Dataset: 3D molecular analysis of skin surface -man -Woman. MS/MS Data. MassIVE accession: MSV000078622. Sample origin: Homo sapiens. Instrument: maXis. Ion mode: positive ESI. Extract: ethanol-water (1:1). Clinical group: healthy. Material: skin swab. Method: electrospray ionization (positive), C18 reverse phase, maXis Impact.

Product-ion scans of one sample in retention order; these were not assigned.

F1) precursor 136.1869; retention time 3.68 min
97.9911, 86.7%
119.0986, 100.0%
134.0942, 73.3%

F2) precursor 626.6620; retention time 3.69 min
151.0406, 33.7%
301.8105, 58.7%
307.2063, 33.7%
359.9369, 37.0%
373.0095, 60.9%
375.9899, 37.0%
450.8961, 39.1%
489.9980, 35.9%
513.8596, 45.7%
517.9951, 71.7%
519.8127, 17.4%
523.9083, 16.3%
532.9236, 31.5%
536.1071, 25.0%
566.9980, 35.9%
567.7847, 33.7%
569.1938, 32.6%
587.2895, 46.7%
623.2073, 30.4%
623.3762, 45.7%
623.8602, 50.0%
624.3851, 100.0%

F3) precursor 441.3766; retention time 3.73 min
133.0847, 50.8%
144.0787, 33.9%
168.1144, 100.0%
244.9015, 56.9%
245.1694, 75.4%
292.8694, 30.8%
331.8763, 55.4%
332.9610, 66.2%
349.8277, 21.5%
352.9197, 56.9%
353.0132, 67.7%
367.3971, 23.1%
368.9701, 55.4%
369.2339, 38.5%
377.9836, 84.6%
379.1179, 67.7%
380.9061, 29.2%
381.3101, 41.5%
401.2522, 41.5%
420.7001, 7.7%
421.2369, 44.6%
425.0230, 49.2%

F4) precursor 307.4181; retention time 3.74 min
119.9994, 59.6%
130.9767, 82.7%
144.8621, 100.0%
199.1349, 15.4%
216.0724, 78.9%
237.0101, 82.7%
243.0119, 46.2%
243.9651, 28.9%
246.9829, 80.8%
247.0423, 76.9%
247.1205, 84.6%
262.2082, 36.5%
265.0772, 69.2%
271.0946, 84.6%
290.9011, 69.2%
305.1592, 78.9%
305.1940, 40.4%

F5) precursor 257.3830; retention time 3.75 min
105.8808, 70.4%
110.9711, 70.4%
125.0316, 75.9%
128.9623, 87.1%
130.9994, 77.8%
159.0728, 61.1%
190.8772, 98.2%
190.9707, 100.0%
197.0764, 64.8%
200.0907, 64.8%
200.1301, 66.7%
214.8457, 9.3%
216.0285, 59.3%
255.1581, 68.5%

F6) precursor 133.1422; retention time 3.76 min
92.9696, 89.4%
112.0258, 79.0%
113.9633, 98.3%
114.0164, 100.0%
114.1056, 89.4%
121.9625, 59.7%

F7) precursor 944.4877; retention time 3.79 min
385.1976, 47.7%
529.9100, 57.0%
582.1989, 49.2%
582.8424, 69.3%
611.0425, 40.0%
650.1981, 50.8%
715.9074, 58.5%
768.1289, 72.3%
780.9098, 40.0%
785.5597, 100.0%
802.9210, 83.1%
811.9847, 53.9%
820.9852, 43.1%
829.7314, 53.9%
844.8626, 72.3%
880.9249, 69.3%
882.2069, 58.5%
882.8276, 60.0%
907.5397, 36.9%
914.5908, 36.9%
921.9773, 64.6%
941.8434, 50.8%

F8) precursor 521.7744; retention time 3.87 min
117.0899, 48.5%
265.9526, 84.8%
276.0972, 47.0%
276.9741, 74.3%
308.0336, 72.7%
320.1748, 54.6%
333.1461, 68.2%
355.9052, 47.0%
399.7986, 66.7%
404.9676, 66.7%
419.6824, 59.1%
432.8943, 54.6%
441.2097, 45.4%
459.4333, 63.6%
460.9095, 45.4%
477.9995, 59.1%
481.0278, 63.6%
501.5261, 68.2%
518.3350, 62.1%
518.9785, 100.0%
519.2628, 66.7%
519.3004, 77.3%

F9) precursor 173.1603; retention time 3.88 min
88.0108, 92.7%
104.0074, 56.4%
115.0341, 70.9%
128.1162, 85.4%
130.1172, 52.7%
132.9606, 60.0%
140.1000, 65.4%
171.0630, 100.0%

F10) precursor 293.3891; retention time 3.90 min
139.9164, 40.0%
158.0179, 39.0%
160.1326, 100.0%
161.1397, 38.1%
175.0100, 37.1%
180.9722, 40.0%
199.9836, 26.7%
212.9742, 36.2%
228.9827, 56.2%
235.0504, 35.2%
255.2691, 31.4%
264.2935, 42.8%
273.2088, 76.2%
291.1282, 13.3%
291.1520, 26.7%
291.7567, 26.7%

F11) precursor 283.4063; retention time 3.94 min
100.0723, 68.9%
137.1367, 100.0%
143.9702, 51.7%
158.9574, 72.4%
163.1441, 82.8%
186.9908, 67.2%
189.9684, 50.0%
191.0697, 91.4%
197.0318, 56.9%
220.1158, 89.6%
225.0765, 44.8%
263.0596, 70.7%
264.0388, 75.9%
281.1358, 70.7%

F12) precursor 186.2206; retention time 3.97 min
97.0481, 20.3%
99.0612, 20.3%
101.1200, 15.9%
101.9521, 19.8%
117.9593, 19.8%
125.1318, 24.2%
125.9813, 16.9%
126.9659, 15.0%
128.9850, 21.3%
130.9062, 18.4%
140.9470, 18.4%
142.8694, 18.8%
144.9604, 19.8%
145.1026, 100.0%
145.9250, 15.5%
146.1038, 24.6%
147.1055, 22.7%
152.0058, 27.5%
163.1149, 32.4%
163.9413, 21.7%
164.1139, 19.3%
173.0024, 19.8%
